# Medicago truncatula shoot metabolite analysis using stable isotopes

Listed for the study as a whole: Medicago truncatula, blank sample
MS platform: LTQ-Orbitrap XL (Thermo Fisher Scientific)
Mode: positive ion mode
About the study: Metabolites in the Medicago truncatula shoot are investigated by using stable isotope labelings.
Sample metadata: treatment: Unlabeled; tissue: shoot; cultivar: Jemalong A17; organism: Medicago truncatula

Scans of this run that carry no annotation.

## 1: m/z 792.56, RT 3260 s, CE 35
Product m/z	I(rel) %
747.57	100
602.99	74
729.53	47
746.29	45
592.70	40
659.58	38
537.63	32
559.94	31
445.47	29
383.42	27
693.50	25
484.29	24
711.74	21
582.47	19

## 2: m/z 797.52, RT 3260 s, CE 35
Product m/z	I(rel) %
519.38	100

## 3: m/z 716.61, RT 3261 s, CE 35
Product m/z	I(rel) %
653.47	100
635.62	6

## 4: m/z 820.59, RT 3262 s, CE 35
Product m/z	I(rel) %
613.57	100
595.53	35
335.34	34
614.59	27
337.32	10
521.54	8
333.34	8
596.67	7
503.49	6
539.53	5
317.54	4

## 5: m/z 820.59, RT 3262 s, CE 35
Product m/z	I(rel) %
613.57	100
335.30	28
595.56	27
614.58	14
521.57	7
337.40	7
333.41	6

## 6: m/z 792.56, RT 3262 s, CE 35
Product m/z	I(rel) %
774.81	100
747.64	85
771.04	50
529.95	50
308.46	45
689.73	44
446.50	41
492.51	40
434.15	35
729.29	34
283.08	32
586.52	32
596.75	29
679.88	22

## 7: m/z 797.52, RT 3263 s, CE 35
Product m/z	I(rel) %
519.42	100

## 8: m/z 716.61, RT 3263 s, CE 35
Product m/z	I(rel) %
653.41	100
635.60	6

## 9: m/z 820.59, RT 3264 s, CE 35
Product m/z	I(rel) %
613.52	100
335.35	27
595.49	24
614.64	17
337.37	8
521.55	8
503.50	5
333.31	5
596.62	4
539.48	4

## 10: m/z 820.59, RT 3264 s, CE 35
Product m/z	I(rel) %
613.52	100
595.50	28
335.35	26
614.54	26
521.59	9
596.47	8
337.35	8
503.57	6
333.30	5

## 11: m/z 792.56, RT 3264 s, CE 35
Product m/z	I(rel) %
747.52	100
774.95	24
466.12	18
711.92	17
415.55	13
729.48	12
727.63	12
704.72	11
631.73	11
676.52	10
441.44	10
689.98	10
735.73	9
508.36	9

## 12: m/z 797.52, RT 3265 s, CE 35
Product m/z	I(rel) %
519.42	100

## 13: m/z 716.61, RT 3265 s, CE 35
Product m/z	I(rel) %
653.40	100
635.50	7

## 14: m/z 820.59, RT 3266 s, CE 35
Product m/z	I(rel) %
613.55	100
335.33	34
595.58	32
614.57	17
337.37	10
521.62	9
503.42	6
333.30	6
596.60	5
539.60	4
543.58	4

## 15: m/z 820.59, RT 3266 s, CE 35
Product m/z	I(rel) %
613.51	100
335.33	34
614.53	32
595.51	30
337.42	9
333.36	9
521.49	8
596.61	5
503.58	5
539.50	5

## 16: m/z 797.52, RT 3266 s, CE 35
Product m/z	I(rel) %
519.38	100

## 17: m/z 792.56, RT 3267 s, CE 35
Product m/z	I(rel) %
729.51	100
747.57	68
537.60	38
711.85	36
582.03	34
508.81	30
563.54	29
514.69	28
775.45	28
671.89	23
776.29	20
352.40	17
573.29	16
647.71	16

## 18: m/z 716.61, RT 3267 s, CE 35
Product m/z	I(rel) %
653.45	100
635.59	7

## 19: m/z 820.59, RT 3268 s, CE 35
Product m/z	I(rel) %
613.56	100
595.53	31
335.30	29
614.64	18
337.46	10
596.54	7
521.58	7
333.45	5
503.59	5

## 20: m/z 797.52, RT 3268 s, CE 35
Product m/z	I(rel) %
519.37	100

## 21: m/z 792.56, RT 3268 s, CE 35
Product m/z	I(rel) %
729.44	100
747.70	31
411.53	25
756.81	20
746.62	20
701.52	19
732.89	19
774.76	17
610.36	15
672.61	14
310.75	14
711.53	14
383.53	14
439.69	13

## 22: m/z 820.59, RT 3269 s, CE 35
Product m/z	I(rel) %
613.54	100
614.54	28
595.52	27
335.28	25
521.52	7
596.63	7
337.31	7
333.29	5
503.54	4
489.37	4

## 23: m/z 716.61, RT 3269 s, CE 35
Product m/z	I(rel) %
653.46	100
635.59	7

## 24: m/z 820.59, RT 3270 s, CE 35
Product m/z	I(rel) %
613.59	100
595.52	30
335.41	28
614.59	18
337.50	8
521.57	7
596.67	7
333.42	5
539.59	4
503.51	4
543.65	4

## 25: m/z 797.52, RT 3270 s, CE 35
Product m/z	I(rel) %
519.45	100

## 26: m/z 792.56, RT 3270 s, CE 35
Product m/z	I(rel) %
747.71	100
711.42	73
729.41	70
774.95	65
774.34	55
749.33	50
592.56	43
709.32	41
561.55	38
643.57	38
489.65	38
646.50	37
689.73	37
732.19	36

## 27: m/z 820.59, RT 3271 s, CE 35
Product m/z	I(rel) %
613.54	100
614.65	58
335.34	35
595.50	22
596.54	20
337.33	15
336.38	12
503.60	7
333.39	7
521.56	6
522.53	6
338.38	4
539.54	4

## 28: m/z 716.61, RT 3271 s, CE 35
Product m/z	I(rel) %
653.42	100
635.61	7

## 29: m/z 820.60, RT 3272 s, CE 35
Product m/z	I(rel) %
613.49	100
335.30	28
595.54	26
614.61	18
337.46	11
521.55	8
503.60	6
333.31	6
596.63	6
757.31	4
539.49	4

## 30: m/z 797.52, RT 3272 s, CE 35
Product m/z	I(rel) %
519.39	100

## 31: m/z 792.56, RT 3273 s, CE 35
Product m/z	I(rel) %
729.42	100
747.65	65
613.53	51
664.21	49
575.52	48
706.24	43
775.18	42
711.52	37
384.18	34
623.44	31
389.22	30
507.31	30
756.81	28
591.51	28

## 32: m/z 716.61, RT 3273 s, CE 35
Product m/z	I(rel) %
653.43	100
635.63	7

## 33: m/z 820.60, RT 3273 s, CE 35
Product m/z	I(rel) %
613.52	100
335.26	29
595.55	27
614.57	10
337.38	9
521.49	8
333.41	6
503.46	5
539.40	5

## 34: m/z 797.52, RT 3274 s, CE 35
Product m/z	I(rel) %
519.39	100
520.37	28

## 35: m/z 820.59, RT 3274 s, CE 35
Product m/z	I(rel) %
613.53	100
335.32	27
595.62	27
337.42	9
521.68	8
503.51	6
333.38	4
539.60	4

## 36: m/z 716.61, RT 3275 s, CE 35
Product m/z	I(rel) %
653.42	100
635.62	7

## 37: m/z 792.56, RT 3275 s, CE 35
Product m/z	I(rel) %
729.55	100
774.45	79
613.62	73
775.43	64
711.49	64
728.68	55
747.50	51
493.39	45
592.58	44
575.73	43
521.75	39
773.45	37
732.25	26
757.56	26

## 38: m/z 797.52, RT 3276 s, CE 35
Product m/z	I(rel) %
519.45	100
520.39	37

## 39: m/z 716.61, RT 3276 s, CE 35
Product m/z	I(rel) %
653.53	100
652.89	10
635.58	6

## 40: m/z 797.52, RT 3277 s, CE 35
Product m/z	I(rel) %
519.40	100

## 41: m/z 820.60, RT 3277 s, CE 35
Product m/z	I(rel) %
613.53	100
335.37	30
595.50	30
521.64	11
333.35	7
337.32	7
503.50	6
539.49	4

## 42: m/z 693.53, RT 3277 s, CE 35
Product m/z	I(rel) %
611.35	100
612.41	46
675.76	35
363.31	31
629.42	29
630.36	26
647.27	15
283.29	14
464.23	13
335.28	12
595.45	11
648.50	11
519.71	11
351.24	10

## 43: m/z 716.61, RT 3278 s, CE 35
Product m/z	I(rel) %
653.47	100
654.52	7
635.56	5

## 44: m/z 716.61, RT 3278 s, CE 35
Product m/z	I(rel) %
653.41	100
654.41	5
635.56	4

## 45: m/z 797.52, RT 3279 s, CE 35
Product m/z	I(rel) %
519.44	100

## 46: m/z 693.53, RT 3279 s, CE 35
Product m/z	I(rel) %
611.43	100
612.41	79
675.55	40
363.27	35
351.21	27
629.47	22
647.56	21
630.54	16
674.89	15
436.32	14
352.39	13
619.38	11
464.39	11
283.24	10

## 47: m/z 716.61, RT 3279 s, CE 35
Product m/z	I(rel) %
653.47	100
654.53	12
635.53	5

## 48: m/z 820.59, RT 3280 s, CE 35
Product m/z	I(rel) %
613.53	100
335.30	30
595.50	29
337.35	11
521.66	8
543.55	6
774.48	6
333.38	6
503.38	5
757.32	4

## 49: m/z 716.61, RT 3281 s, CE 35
Product m/z	I(rel) %
653.48	100
635.59	5

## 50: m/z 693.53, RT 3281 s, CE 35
Product m/z	I(rel) %
611.52	100
612.44	73
629.27	36
363.42	31
675.68	29
647.47	27
630.32	19
351.27	16
674.74	14
277.22	11
464.41	10
546.66	10
545.52	8
283.28	8

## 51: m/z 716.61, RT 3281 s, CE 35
Product m/z	I(rel) %
653.46	100
654.50	15
635.58	5

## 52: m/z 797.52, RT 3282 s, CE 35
Product m/z	I(rel) %
519.39	100

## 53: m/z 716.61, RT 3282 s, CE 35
Product m/z	I(rel) %
654.58	100
655.48	39
653.92	22
636.73	7
575.62	5
461.33	5

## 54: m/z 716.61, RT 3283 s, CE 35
Product m/z	I(rel) %
653.47	100
635.63	5

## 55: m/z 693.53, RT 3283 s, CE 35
Product m/z	I(rel) %
611.36	100
675.52	65
612.53	61
629.42	39
351.30	30
647.21	27
363.48	23
362.86	16
464.53	15
519.28	13
595.69	12
676.69	11
604.05	11
674.78	11

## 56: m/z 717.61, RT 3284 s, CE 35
Product m/z	I(rel) %
653.53	100
654.55	18
635.61	5

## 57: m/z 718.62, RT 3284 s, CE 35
Product m/z	I(rel) %
654.48	100
655.45	33
653.76	13
575.53	6
636.54	5
461.33	5

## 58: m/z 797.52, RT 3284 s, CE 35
Product m/z	I(rel) %
519.43	100

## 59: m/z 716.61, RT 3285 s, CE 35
Product m/z	I(rel) %
653.42	100
654.58	8
635.53	6

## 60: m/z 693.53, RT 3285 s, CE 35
Product m/z	I(rel) %
363.37	100
611.37	89
612.35	73
675.55	67
647.51	48
630.44	44
595.22	34
633.21	34
629.35	28
676.62	27
674.81	26
415.25	22
609.25	18
436.51	17

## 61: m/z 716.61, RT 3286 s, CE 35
Product m/z	I(rel) %
653.46	100
654.48	13
635.58	6

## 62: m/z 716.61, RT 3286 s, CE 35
Product m/z	I(rel) %
654.54	100
655.51	41
653.90	22
575.62	6
636.66	5
461.31	5

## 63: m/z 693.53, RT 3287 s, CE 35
Product m/z	I(rel) %
363.42	100
675.58	95
676.62	45
649.40	43
612.54	35
677.55	28
631.65	24
633.60	22
630.34	21
437.11	19
595.52	18
647.85	18
465.64	17
613.63	17

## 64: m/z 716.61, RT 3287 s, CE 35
Product m/z	I(rel) %
653.47	100
652.84	10
635.61	6
654.40	4

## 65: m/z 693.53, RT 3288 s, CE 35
Product m/z	I(rel) %
675.55	100
363.27	54
612.43	48
611.52	48
647.19	46
648.43	28
595.58	23
630.31	21
674.59	18
632.86	17
465.43	17
437.46	16
587.82	15
563.48	15

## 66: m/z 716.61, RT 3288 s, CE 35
Product m/z	I(rel) %
653.49	100
654.49	11
635.62	5

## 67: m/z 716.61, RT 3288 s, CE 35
Product m/z	I(rel) %
654.44	100
655.50	32
575.55	6
461.33	4

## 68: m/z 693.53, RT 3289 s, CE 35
Product m/z	I(rel) %
677.50	100
597.55	95
649.49	25
575.49	22
631.45	19
613.54	14
676.70	14
364.33	12
648.84	12
650.51	11
663.29	8
363.39	8
632.58	6
609.66	5

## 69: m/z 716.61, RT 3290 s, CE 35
Product m/z	I(rel) %
653.46	100
635.60	5

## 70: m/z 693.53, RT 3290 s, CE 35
Product m/z	I(rel) %
675.56	100
363.48	85
647.31	72
629.47	52
611.45	49
633.62	30
674.67	29
612.39	29
436.50	28
630.57	27
595.56	27
463.65	25
437.39	24
635.54	23

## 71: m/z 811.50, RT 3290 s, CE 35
Product m/z	I(rel) %
519.44	100
533.38	36
315.31	5

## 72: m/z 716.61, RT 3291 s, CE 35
Product m/z	I(rel) %
653.47	100
654.49	22
635.62	6
461.35	4

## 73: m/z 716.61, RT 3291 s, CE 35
Product m/z	I(rel) %
654.49	100
655.45	38
653.71	13
575.53	6
636.57	6
461.40	4

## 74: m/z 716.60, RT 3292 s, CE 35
Product m/z	I(rel) %
653.44	100
654.49	8
635.65	4

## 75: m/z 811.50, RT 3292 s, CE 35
Product m/z	I(rel) %
519.43	100
533.41	41
315.36	4

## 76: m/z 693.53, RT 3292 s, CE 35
Product m/z	I(rel) %
363.34	100
675.65	90
647.37	79
629.42	65
611.52	54
674.53	52
630.62	42
595.61	32
437.43	29
463.53	26
635.42	25
632.91	24
612.63	24
633.64	23

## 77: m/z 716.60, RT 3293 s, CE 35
Product m/z	I(rel) %
653.45	100
654.48	20
635.59	5
461.38	4

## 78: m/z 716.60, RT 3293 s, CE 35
Product m/z	I(rel) %
654.45	100
655.52	23
575.49	5
636.63	4
461.40	4

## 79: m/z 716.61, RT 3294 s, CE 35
Product m/z	I(rel) %
653.46	100
635.57	5

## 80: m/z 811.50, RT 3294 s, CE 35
Product m/z	I(rel) %
519.41	100
533.41	49
315.27	5

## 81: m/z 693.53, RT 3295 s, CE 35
Product m/z	I(rel) %
363.39	100
675.48	91
647.40	48
629.47	36
619.05	26
595.37	22
633.34	20
631.57	17
364.46	17
511.62	15
519.23	14
489.45	13
630.34	13
505.77	13

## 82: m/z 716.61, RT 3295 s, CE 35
Product m/z	I(rel) %
653.50	100
654.54	14
635.64	5
461.40	5

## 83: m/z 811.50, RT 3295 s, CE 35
Product m/z	I(rel) %
519.39	100
533.44	54
520.39	28
534.47	15
315.42	5

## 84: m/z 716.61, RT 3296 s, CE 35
Product m/z	I(rel) %
653.47	100
654.47	9
635.62	5

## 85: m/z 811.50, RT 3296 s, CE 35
Product m/z	I(rel) %
519.37	100
533.42	66
315.41	5

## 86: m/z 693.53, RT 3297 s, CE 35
Product m/z	I(rel) %
363.25	100
675.68	74
629.51	58
647.47	40
630.39	40
633.62	34
595.55	32
648.34	31
612.31	26
464.37	23
674.80	23
611.06	21
619.48	17
436.49	16

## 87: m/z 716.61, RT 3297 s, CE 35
Product m/z	I(rel) %
653.50	100
654.52	13
635.58	5
461.48	4

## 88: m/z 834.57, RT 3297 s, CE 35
Product m/z	I(rel) %
609.41	100
627.11	8

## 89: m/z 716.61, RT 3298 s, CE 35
Product m/z	I(rel) %
653.46	100
654.50	13
635.63	4

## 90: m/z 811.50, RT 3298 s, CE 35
Product m/z	I(rel) %
519.41	100
533.37	84
520.59	4
534.52	4

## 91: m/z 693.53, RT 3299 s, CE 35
Product m/z	I(rel) %
363.24	100
675.59	81
647.46	66
595.70	44
629.45	39
630.48	35
563.31	28
611.93	26
546.57	26
648.43	26
437.40	25
619.71	17
547.54	16
423.33	16
